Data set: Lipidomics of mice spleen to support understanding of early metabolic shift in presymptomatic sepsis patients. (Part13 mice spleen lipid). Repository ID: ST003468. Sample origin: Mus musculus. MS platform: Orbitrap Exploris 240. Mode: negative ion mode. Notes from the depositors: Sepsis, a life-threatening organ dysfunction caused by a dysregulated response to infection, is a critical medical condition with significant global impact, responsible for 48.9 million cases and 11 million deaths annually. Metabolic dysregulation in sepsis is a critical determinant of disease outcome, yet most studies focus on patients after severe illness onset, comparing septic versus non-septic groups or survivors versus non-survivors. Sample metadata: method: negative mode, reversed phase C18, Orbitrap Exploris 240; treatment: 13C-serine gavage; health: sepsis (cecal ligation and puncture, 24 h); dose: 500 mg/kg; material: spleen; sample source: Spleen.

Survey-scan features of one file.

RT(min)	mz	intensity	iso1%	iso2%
2.00	627.029	2.0e5	-	-
2.00	301.023	1.8e5	-	-
2.01	561.131	1.4e6	50	33
2.01	701.086	1.0e6	56	40
2.01	298.047	7.0e5	-	-
2.01	668.032	5.5e5	62	-
2.01	299.044	4.7e5	-	-
2.01	359.083	4.1e5	-	-
2.01	285.065	3.8e5	-	-
2.01	203.074	3.2e5	-	-
2.01	680.025	3.1e5	-	-
2.01	447.064	2.9e5	-	-
2.01	560.134	2.7e5	-	-
2.01	636.061	2.7e5	-	-
2.01	748.044	2.6e5	49	-
2.01	625.031	2.4e5	-	-
2.01	617.116	2.2e5	-	-
2.01	706.008	2.1e5	-	-
2.01	227.495	1.8e5	-	-
2.02	664.060	9.3e5	56	37
2.02	675.024	6.0e5	40	-
2.02	635.060	3.7e5	-	-
2.02	615.119	3.1e5	-	-
2.02	606.140	2.8e5	-	-
2.02	616.119	2.3e5	-	-
2.02	707.018	2.1e5	-	-
2.02	697.018	2.1e5	-	-
2.03	933.337	3.7e5	90	62
2.03	679.024	3.3e5	-	-
2.03	548.297	2.8e5	-	-
2.03	694.033	2.4e5	-	-
2.03	954.261	1.8e5	-	-
2.03	708.018	1.7e5	-	-
2.04	327.233	1.0e6	28	-
2.04	730.039	5.3e5	-	-
2.04	678.062	3.0e5	43	-
2.04	693.134	2.9e5	-	-
2.04	610.267	2.6e5	-	-
2.04	952.263	2.2e5	-	-
2.04	873.397	2.0e5	86	-
2.05	523.062	1.4e6	45	41
2.05	889.369	6.1e5	80	54
2.05	649.089	2.8e5	-	-
2.05	732.039	2.7e5	-	-
2.05	474.192	1.9e5	-	-
2.05	659.005	1.8e5	-	-
2.06	728.105	2.4e5	-	-
2.06	709.020	1.9e5	-	-
2.08	727.105	2.8e5	-	-
2.08	712.028	2.5e5	56	-
2.09	702.001	3.0e5	65	67
2.09	684.081	2.2e5	67	-
2.10	637.052	3.4e5	48	39
2.10	683.078	2.5e5	-	-
2.11	577.084	6.6e5	56	29
2.11	585.981	2.5e5	39	76
2.11	341.049	2.3e5	-	-
2.11	205.840	1.8e5	-	-
2.12	210.950	6.7e5	-	-
2.12	256.955	5.8e5	-	-
2.12	219.845	4.7e5	-	-
2.12	596.009	3.6e5	51	65
2.12	221.842	2.8e5	-	-
2.12	299.002	2.1e5	-	-
2.12	207.837	1.9e5	-	-
2.13	493.242	3.2e5	-	-
2.13	606.037	2.1e5	-	-
2.13	215.868	1.7e5	-	-
2.14	671.099	9.6e5	59	44
2.14	523.061	7.9e5	42	33
2.14	494.105	5.7e5	-	-
2.14	458.128	3.9e5	-	-
2.14	477.141	2.8e5	-	-
2.14	221.025	2.7e5	-	-
2.14	452.139	2.6e5	-	-
2.15	595.101	1.4e6	59	36
2.15	464.163	7.3e5	27	-
2.15	495.221	3.2e5	-	-
2.15	802.401	2.0e5	-	-
2.16	440.889	3.0e5	-	-
2.16	683.505	2.9e5	47	-
2.16	429.266	2.5e5	29	-
2.16	357.013	1.9e5	-	-
2.17	311.169	1.6e6	18	3
2.17	325.184	1.5e6	18	4
2.17	304.914	1.4e6	-	-
2.17	421.226	1.0e6	24	-
2.17	339.200	8.1e5	23	-
2.17	297.153	6.5e5	17	-
2.17	752.510	6.2e5	49	11
2.17	735.520	4.4e5	50	-
2.17	277.184	4.2e5	19	-
2.17	265.148	4.2e5	13	-
2.17	429.195	4.0e5	38	-
2.17	291.200	3.3e5	18	-
2.17	365.246	3.3e5	-	-
2.17	672.137	3.2e5	35	-
2.17	309.174	2.3e5	-	-
2.17	293.179	2.2e5	-	-
2.17	785.427	2.1e5	77	104
2.17	570.846	2.1e5	-	-
2.17	305.215	2.1e5	-	-
2.17	248.900	2.1e5	-	-
2.17	249.978	1.8e5	-	-
2.17	1358.056	1.7e5	90	-
2.18	604.150	3.9e5	37	-
2.18	542.179	2.1e5	24	-
2.18	320.886	2.0e5	-	-
2.20	417.244	6.1e5	26	-
2.20	474.192	4.3e5	29	-
2.20	513.226	1.9e5	-	-
2.21	373.045	3.7e5	-	-
2.21	803.397	3.6e5	72	78
2.21	801.399	2.6e5	-	-
2.21	431.032	2.6e5	43	-
2.22	466.160	2.2e5	-	-
2.22	439.097	1.7e5	-	-
2.23	202.079	1.4e6	10	-
2.23	303.233	9.3e5	27	-
2.23	203.087	4.6e5	-	-
2.23	458.128	4.0e5	21	-
2.23	859.345	3.1e5	61	44
2.23	465.207	2.8e5	-	-
2.23	449.043	1.8e5	32	-
2.23	203.074	1.7e5	-	-
2.24	584.078	8.1e5	46	37
2.24	494.105	6.6e5	26	13
2.24	300.026	5.6e5	-	-
2.24	464.074	3.9e5	-	-
2.24	301.023	3.5e5	-	-
2.24	1043.172	2.9e5	102	83
2.24	452.139	2.4e5	-	-
2.24	513.118	2.3e5	-	-
2.24	477.141	1.9e5	-	-
2.24	497.092	1.8e5	-	-
2.24	489.246	1.7e5	-	-
2.25	655.977	9.5e5	49	58
2.25	666.005	5.9e5	57	35
2.25	717.105	4.0e5	54	54
2.25	466.071	2.7e5	25	25
2.26	637.050	1.2e6	52	42
2.26	707.076	7.3e5	59	88
2.26	734.095	6.3e5	62	50
2.26	680.058	3.0e5	50	-
2.26	591.119	2.7e5	48	37
2.27	785.092	1.2e6	67	-
2.27	670.030	4.6e5	56	-
2.27	645.947	4.1e5	43	92
2.27	816.021	3.5e5	69	50
2.27	537.114	2.6e5	50	32
2.28	787.067	1.0e6	62	55
2.28	805.993	8.3e5	62	77
2.28	682.034	5.3e5	-	-
2.28	683.057	3.5e5	35	30
2.28	221.842	3.3e5	-	-
2.28	660.001	2.9e5	54	-
2.28	797.962	2.8e5	60	51
2.28	573.090	2.6e5	50	72
2.28	600.110	2.1e5	54	-
2.28	299.002	2.0e5	-	-
2.28	796.964	1.9e5	-	-
2.29	672.005	1.1e6	54	66
2.29	210.950	7.6e5	-	-
2.29	256.955	6.2e5	-	-
2.29	219.845	4.7e5	-	-
2.29	663.974	4.2e5	51	54
2.29	795.965	2.3e5	-	-
2.29	207.837	2.1e5	-	-
2.29	205.840	1.9e5	-	-
2.30	661.979	4.3e5	-	-
2.30	341.049	2.6e5	-	-
2.30	215.868	1.9e5	-	-
2.34	549.090	1.3e6	41	-
2.34	607.038	1.1e6	-	-
2.34	464.315	9.7e5	28	-
2.34	583.985	7.8e5	-	-
2.34	608.987	7.4e5	59	77
2.34	628.069	3.6e5	-	-
2.35	417.071	1.3e6	-	-
2.35	1012.126	8.6e5	69	65
2.35	203.074	7.6e5	-	-
2.35	201.071	6.7e5	-	-
2.35	591.137	6.7e5	-	-
2.35	949.196	6.2e5	-	-
2.35	525.112	6.0e5	-	-
2.35	627.068	5.2e5	-	-
2.35	592.137	4.9e5	-	-
2.35	647.990	4.3e5	-	-
2.35	227.495	3.8e5	-	-
2.35	646.071	3.7e5	-	-
2.35	609.036	3.1e5	-	-
2.35	593.096	3.1e5	-	-
2.36	544.039	8.0e5	-	-
2.36	371.066	6.6e5	-	-
2.36	551.011	6.4e5	-	-
2.36	526.109	6.4e5	-	-
2.36	656.021	5.4e5	-	-
2.36	646.992	5.0e5	-	-
2.36	445.084	4.5e5	-	-
2.36	619.015	4.5e5	-	-
